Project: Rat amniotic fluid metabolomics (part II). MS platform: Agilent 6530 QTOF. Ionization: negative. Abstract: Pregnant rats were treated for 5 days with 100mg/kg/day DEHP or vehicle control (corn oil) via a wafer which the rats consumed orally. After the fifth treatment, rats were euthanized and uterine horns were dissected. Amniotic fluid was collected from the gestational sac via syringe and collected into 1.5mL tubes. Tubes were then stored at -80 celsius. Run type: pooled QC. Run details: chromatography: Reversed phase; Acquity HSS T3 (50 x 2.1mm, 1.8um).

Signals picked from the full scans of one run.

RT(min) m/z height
15.55 249.112 2.6e3
15.61 453.216 1.8e3
15.64 248.962 1.5e3
15.65 411.236 2.6e3
15.65 313.119 2.3e3
15.65 232.916 1.6e3
15.66 415.197 8.1e3
15.68 291.124 6.9e3
15.68 401.209 2.3e3
15.71 293.139 6.0e3
15.72 323.045 4.1e3
15.73 307.080 9.4e3
15.73 261.075 3.7e3
15.73 329.062 2.8e3
15.73 195.103 2.4e3
15.73 391.034 1.9e3
15.73 501.174 1.6e3
15.74 187.132 1.5e3
15.75 397.170 2.6e3
15.78 427.035 3.4e3
15.78 358.015 2.3e3
15.78 521.203 2.3e3
15.78 329.015 2.2e3
15.78 611.122 1.4e3
15.79 359.045 7.3e3
15.79 170.073 6.6e3
15.79 365.062 3.8e3
15.79 287.045 3.4e3
15.79 543.140 3.0e3
15.79 481.177 2.5e3
15.79 347.986 2.5e3
15.79 325.075 2.1e3
15.79 349.011 1.7e3
15.79 495.018 1.5e3
15.79 360.046 1.5e3
15.80 291.123 7.4e3
15.82 134.865 2.1e3
15.85 278.153 1.7e3
15.86 309.079 7.2e3
15.86 371.046 3.0e3
15.86 310.163 2.3e3
15.86 299.047 2.0e3
15.86 514.284 1.5e3
15.87 377.064 1.5e3
15.88 331.157 3.4e3
15.89 293.139 5.4e3
15.91 199.133 1.5e3
15.94 481.193 4.4e3
15.99 309.101 1.5e3
16.03 232.916 1.7e3
16.03 207.931 1.6e3
16.04 437.163 4.5e3
16.04 427.135 1.6e3
16.05 369.346 1.7e3
16.06 134.865 1.6e3
16.07 371.176 3.9e3
16.12 229.144 1.6e3
16.13 505.264 2.4e3
16.14 165.091 2.1e3
16.14 381.160 2.1e3
16.15 178.974 1.5e3
16.16 294.181 2.5e3
16.16 179.068 2.4e3
16.16 272.186 1.5e3
16.19 305.056 3.0e3
16.20 315.085 9.6e3
16.20 383.073 1.9e3
16.21 325.201 8.5e3
16.21 377.056 2.9e3
16.21 316.088 2.3e3
16.21 215.869 1.7e3
16.21 255.822 1.6e3
16.23 427.213 4.2e3
16.25 291.066 2.4e3
16.27 293.139 9.7e3
16.27 775.679 5.0e3
16.28 348.246 2.0e3
16.28 327.217 1.9e3
16.29 347.243 9.0e3
16.31 622.323 1.7e3
16.36 251.128 3.8e3
16.36 255.121 2.6e3
16.37 435.138 2.2e3
16.39 528.264 2.7e3
16.41 443.158 2.5e3
16.44 253.143 2.9e3
16.44 175.018 2.5e3
16.45 381.157 3.9e3
16.45 255.822 1.5e3
16.46 393.192 3.4e3
16.46 351.217 1.7e3
16.47 353.232 2.1e3
16.49 427.205 2.0e3
16.50 397.208 1.9e3
16.51 331.176 9.7e3
16.53 294.143 2.2e3
16.53 361.127 1.6e3
16.54 367.158 2.7e3
16.55 293.139 1.1e4
16.56 229.144 6.5e3
16.56 397.205 2.0e3
16.58 369.172 2.1e3
16.58 297.126 1.9e3
16.59 361.173 1.7e3
16.59 455.163 1.5e3
16.60 239.128 2.0e3
16.61 398.936 3.5e3
16.61 393.197 2.8e3
16.62 241.144 1.0e4
16.62 183.138 6.5e3
16.62 224.564 2.4e3
16.69 371.191 4.4e3
16.69 178.973 1.5e3
16.71 415.214 1.6e3
16.74 369.226 6.2e3
16.75 297.126 1.8e3
16.77 102.956 3.3e3
16.79 741.371 1.5e3
16.80 464.301 4.2e3
16.80 443.157 1.9e3
16.81 329.233 4.9e3
16.85 351.217 1.7e3
16.87 367.164 2.1e3
16.88 511.256 1.5e3
16.90 225.065 2.9e3
16.91 248.963 2.0e3
16.92 248.962 2.2e3
16.95 327.098 3.2e3
16.95 239.076 1.7e3
16.95 431.227 1.6e3
16.95 239.128 5.7e3
16.98 353.232 2.5e3
16.98 201.149 1.6e3
17.00 253.142 1.8e3
17.01 351.218 6.3e3
17.06 173.926 1.5e3
17.07 368.163 1.6e3
17.10 241.144 3.2e3
17.10 367.160 5.6e3
17.18 351.217 7.3e3
17.18 347.187 2.0e3
17.20 253.145 2.0e3
17.21 255.087 2.8e3
17.22 353.232 2.6e3
17.24 427.136 3.7e3
17.25 134.891 1.8e3
17.25 134.865 2.0e3
17.28 499.133 2.1e3
17.28 429.133 1.6e3
17.29 371.175 9.7e3
17.29 469.226 1.9e3
17.29 505.150 1.6e3
17.30 437.162 1.1e4
17.31 427.133 3.8e3
17.32 215.869 1.7e3
17.32 377.158 1.5e3
17.37 467.263 1.5e3
17.38 227.130 2.8e3
17.39 134.866 1.6e3
17.39 957.970 1.6e3
17.43 293.176 4.5e3
17.45 466.198 1.7e3
17.45 613.360 1.5e3
17.49 465.195 5.8e3
17.50 515.286 2.4e3
17.51 265.851 2.0e3
17.53 134.892 1.7e3
17.54 351.218 6.4e3
17.54 541.338 1.7e3
17.55 455.166 2.2e3
17.55 417.212 3.7e3
17.55 201.149 3.4e3
17.56 365.210 4.5e3
17.56 387.192 2.0e3
17.56 459.193 1.7e3
17.57 467.261 2.0e3
17.58 227.129 8.0e3
17.59 333.205 1.5e3
17.60 375.217 1.6e3
17.61 279.124 5.3e3
17.61 349.202 1.9e3
17.64 456.201 7.1e3
17.65 437.165 1.5e3
17.68 421.225 1.5e3
17.69 243.160 2.2e3
17.69 469.226 2.0e3
17.70 265.144 4.5e3
17.70 387.192 1.9e3
17.71 465.246 9.3e3
17.71 309.206 2.5e3
17.72 365.209 5.0e3
17.72 459.193 2.3e3
17.75 255.160 2.2e3
17.75 134.881 1.8e3
17.75 255.822 1.6e3
17.77 497.276 2.0e3
17.78 353.233 1.5e3
17.79 516.294 4.2e3
17.80 134.865 1.7e3
17.80 265.852 1.6e3
17.80 578.264 1.5e3
17.83 464.302 5.5e3
17.85 606.329 2.9e3
17.89 369.222 5.7e3
17.89 253.144 2.9e3
17.90 541.338 1.0e4
17.90 531.310 5.5e3
17.91 166.924 2.0e3
17.94 513.272 1.6e3
17.95 371.190 5.0e3
17.95 233.862 1.5e3
17.96 313.119 3.6e3
17.97 397.209 3.6e3
17.97 134.891 2.0e3
17.97 134.865 1.8e3
17.98 243.161 2.7e3
17.98 353.233 2.4e3
17.98 400.224 2.1e3
17.98 525.344 1.9e3
18.01 399.220 8.1e3
18.02 309.205 3.2e3
18.06 365.210 3.2e3
18.07 397.217 4.3e3
18.07 387.193 1.5e3
18.08 455.228 6.2e3
18.10 533.236 1.7e3
18.13 385.236 4.7e3
18.15 213.150 8.4e3
18.16 255.160 5.5e3
18.16 134.883 2.0e3
18.21 370.894 1.7e3
18.23 541.338 5.7e3
18.24 531.309 2.2e3
18.24 412.967 1.9e3
18.27 539.251 7.3e3
18.27 537.329 1.5e3
18.28 368.897 3.3e3
18.28 583.312 2.4e3
18.29 371.183 1.6e3
18.30 372.900 1.7e3
18.30 366.900 3.2e3
18.30 357.206 1.5e3
18.31 599.251 2.2e3
18.35 134.880 2.0e3
18.35 371.180 1.5e3
18.37 631.242 6.5e3
18.37 213.150 3.4e3
18.39 134.866 1.6e3
18.40 370.178 3.1e3
18.43 397.209 1.6e3
18.43 301.120 1.5e3
18.44 300.200 2.6e3
18.44 415.215 1.7e3
18.45 449.171 1.7e3
18.46 567.316 2.4e3
18.48 378.918 1.7e3
18.50 514.284 5.8e3
18.51 333.207 5.9e3
18.52 215.165 2.1e3
18.53 221.946 3.1e3
18.53 232.915 1.8e3
18.53 283.114 1.6e3
18.54 447.135 5.0e3
18.54 215.870 1.8e3
18.55 134.892 1.8e3
18.55 265.851 1.5e3
18.56 270.207 1.5e3
18.58 134.866 1.9e3
18.59 565.302 5.4e3
18.61 309.205 3.8e3
18.62 531.309 2.8e3
18.62 407.278 2.0e3
18.63 541.338 4.8e3
18.64 238.078 4.3e3
18.65 448.306 2.7e3
18.66 257.176 4.7e3
18.66 427.216 2.1e3
18.67 351.218 8.8e3
18.68 497.275 9.2e3
18.69 567.313 4.8e3
18.69 581.239 4.5e3
18.71 514.281 2.0e3
18.72 446.292 8.9e3
18.72 419.065 2.1e3
18.72 223.134 1.8e3
18.73 335.112 1.0e4
18.73 351.077 5.5e3
18.73 325.082 4.1e3
18.73 289.108 3.1e3
18.73 357.094 2.7e3
18.73 557.239 2.3e3
18.77 321.143 1.5e3
18.78 565.301 3.1e3
18.78 134.892 2.4e3
18.78 215.870 1.6e3
18.79 393.086 1.7e3
18.80 331.116 4.7e3
18.80 321.086 1.6e3
18.80 265.853 1.6e3
18.80 233.862 1.4e3
18.81 253.082 7.8e3
18.83 134.885 2.3e3
18.84 224.062 1.1e4
18.84 397.219 6.2e3
18.85 465.245 3.2e3
18.85 353.232 3.2e3
18.85 365.210 4.9e3
18.85 387.195 2.6e3
18.85 459.192 1.8e3
18.86 351.218 9.2e3
18.88 509.274 4.9e3
18.89 357.207 2.3e3
18.89 311.222 1.6e3
18.89 511.259 1.5e3
18.90 161.133 5.4e3
18.91 273.111 8.7e3
18.91 335.081 7.0e3
18.91 403.070 3.2e3
18.91 341.098 2.6e3
18.91 305.048 2.5e3
18.91 324.024 2.2e3
18.92 624.339 4.1e3
18.92 701.463 2.7e3
18.92 134.890 2.7e3
18.92 263.083 2.1e3
18.93 334.051 2.4e3
18.94 333.207 1.0e4
18.94 627.285 3.5e3
18.94 609.327 1.5e3
18.94 329.175 1.5e3
18.95 533.304 4.9e3
18.95 609.322 1.4e3
18.95 335.222 8.3e3
18.95 532.294 7.0e3
18.96 522.261 2.5e3
18.96 600.281 1.6e3
18.97 393.261 1.5e3
18.98 594.263 2.2e3
18.98 233.862 1.7e3
18.98 219.847 1.6e3
19.00 279.867 1.5e3
19.01 556.323 4.3e3
19.02 431.185 8.8e3
19.02 556.326 4.4e3
19.02 224.564 2.9e3
19.02 232.917 1.8e3
19.03 421.157 1.1e4
19.04 479.264 2.1e3
19.05 265.852 1.9e3
19.06 353.233 3.5e3
19.06 387.286 2.0e3
19.07 579.278 2.2e3
19.07 248.962 1.9e3
19.11 610.359 2.0e3
19.12 567.316 6.4e3
19.12 219.845 1.6e3
19.15 375.217 2.2e3
19.15 269.176 2.1e3
19.16 624.339 9.6e3
19.16 134.892 2.3e3
19.20 351.217 4.0e3
19.21 257.176 6.8e3
19.21 464.302 5.6e3
19.23 367.214 3.2e3
19.23 310.930 2.4e3
19.24 610.359 2.1e3
19.24 397.207 1.7e3
19.25 353.232 3.7e3
19.28 232.915 1.7e3
19.29 285.126 4.9e3
19.30 273.208 2.2e3
19.31 254.623 3.6e3
19.33 351.218 5.1e3
19.33 421.232 1.9e3
19.33 288.619 1.9e3
19.34 437.291 1.0e4
19.34 391.286 3.8e3
19.35 134.889 2.4e3
19.35 459.272 1.8e3
19.38 511.258 3.0e3
19.39 399.221 4.9e3
19.40 583.312 1.8e3
19.41 265.853 1.6e3
19.41 371.194 2.2e3
19.41 233.862 1.8e3
19.41 215.869 1.7e3
19.42 337.236 2.3e3
19.42 646.320 1.7e3
19.42 232.917 1.6e3
19.42 281.174 1.5e3
19.43 510.253 8.2e3
19.43 546.298 4.6e3
19.44 359.223 8.6e3
19.44 173.926 2.3e3
19.44 229.180 1.7e3
19.45 610.328 1.5e3
19.46 493.244 7.4e3
19.46 283.159 1.5e3
19.46 609.313 5.0e3
19.46 566.332 2.5e3
